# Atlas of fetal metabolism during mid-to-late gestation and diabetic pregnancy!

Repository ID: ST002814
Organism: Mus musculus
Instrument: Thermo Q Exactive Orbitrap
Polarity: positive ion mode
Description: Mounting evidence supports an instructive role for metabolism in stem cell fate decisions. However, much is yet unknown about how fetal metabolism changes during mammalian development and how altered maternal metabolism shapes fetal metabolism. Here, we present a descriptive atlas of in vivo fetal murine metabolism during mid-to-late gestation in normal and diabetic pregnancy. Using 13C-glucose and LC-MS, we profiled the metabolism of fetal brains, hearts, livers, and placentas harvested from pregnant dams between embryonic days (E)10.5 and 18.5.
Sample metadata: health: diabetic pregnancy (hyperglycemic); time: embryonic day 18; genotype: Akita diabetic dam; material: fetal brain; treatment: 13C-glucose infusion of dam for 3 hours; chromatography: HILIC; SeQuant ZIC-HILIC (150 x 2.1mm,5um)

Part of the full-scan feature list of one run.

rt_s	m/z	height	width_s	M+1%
603	218.149	1.2e4	29	-
606	291.081	1.2e5	19	16
606	238.037	1.1e5	16	-
606	74.097	4.6e4	29	-
606	313.063	4.5e4	16	-
606	754.175	1.8e4	16	-
606	712.504	1.1e4	26	-
606	112.051	1.0e4	119	-
610	250.050	1.1e5	26	-
610	309.164	1.1e5	20	16
610	308.081	8.9e4	23	23
610	669.076	6.7e4	20	51
610	382.199	5.8e4	29	18
610	212.116	4.8e4	53	-
610	399.143	4.6e4	26	32
610	657.121	4.2e4	19	-
610	824.244	2.7e4	16	-
610	104.116	2.2e4	26	-
610	146.165	2.2e4	16	-
610	70.570	2.1e4	16	-
610	274.175	1.3e4	13	-
610	195.064	9.6e3	140	-
610	283.281	8.2e3	126	-
613	212.012	1.4e5	35	-
613	277.102	1.0e5	16	-
613	355.017	9.6e4	16	-
613	590.087	8.3e4	19	21
613	212.051	5.3e4	29	-
613	104.078	5.3e4	13	-
613	651.109	4.8e4	19	30
613	537.097	4.6e4	16	48
613	212.074	4.0e4	69	-
613	372.044	3.9e4	16	-
613	171.137	1.9e4	19	-
613	213.131	1.2e4	67	-
613	749.078	1.2e4	16	-
613	238.154	9.1e3	30	-
613	354.283	8.4e3	65	-
616	273.147	2.0e5	23	11
616	375.222	7.4e4	16	-
616	212.057	7.0e4	16	-
616	188.115	6.9e4	16	-
616	746.095	6.6e4	20	34
616	300.191	3.9e4	23	-
616	556.135	1.9e4	16	-
616	376.999	1.5e4	16	-
616	240.170	9.6e3	44	-
620	212.178	8.8e4	20	-
620	104.120	6.5e4	20	-
620	301.151	5.5e4	20	-
620	612.124	3.0e4	20	-
620	204.147	2.2e4	23	-
620	755.087	1.6e4	13	-
620	203.140	1.3e4	23	-
620	124.041	7.4e3	20	-
623	104.095	1.4e5	13	-
623	104.079	1.1e5	17	-
623	104.136	1.1e5	20	-
623	711.123	9.2e4	17	33
623	104.110	9.1e4	24	-
623	733.105	4.5e4	23	-
623	245.076	4.1e4	20	-
623	104.112	3.6e4	24	-
623	285.068	2.3e4	20	-
623	206.151	1.5e4	24	-
623	309.128	1.3e4	13	-
623	167.106	7.8e3	24	-
623	92.071	7.4e3	113	-
626	248.075	1.1e5	17	-
626	104.111	1.0e5	27	-
626	142.938	8.9e4	17	-
626	249.071	5.4e4	20	-
626	106.111	3.4e4	20	-
626	104.122	3.3e4	20	-
626	104.101	3.2e4	27	-
626	104.099	3.0e4	17	-
626	104.113	3.0e4	20	-
626	176.961	2.3e4	27	-
626	164.920	2.3e4	20	-
626	397.101	1.7e4	20	-
626	351.138	1.5e4	13	-
626	198.943	1.5e4	20	-
626	270.057	1.4e4	13	-
626	271.052	1.0e4	13	-
629	104.118	1.3e5	24	-
629	104.134	1.0e5	17	-
629	104.097	8.0e4	21	-
629	104.114	5.2e4	24	-
629	183.965	1.6e4	14	-
629	529.984	1.6e4	34	-
629	260.000	1.5e4	17	-
629	244.023	1.5e4	17	-
629	290.071	7.8e3	14	-
633	104.080	7.2e4	21	-
633	338.029	2.3e4	21	-
633	117.102	1.4e4	71	-
633	617.695	9.4e3	24	-
633	277.031	8.0e3	24	-
637	116.107	1.4e4	103	-
637	487.994	1.2e4	21	-
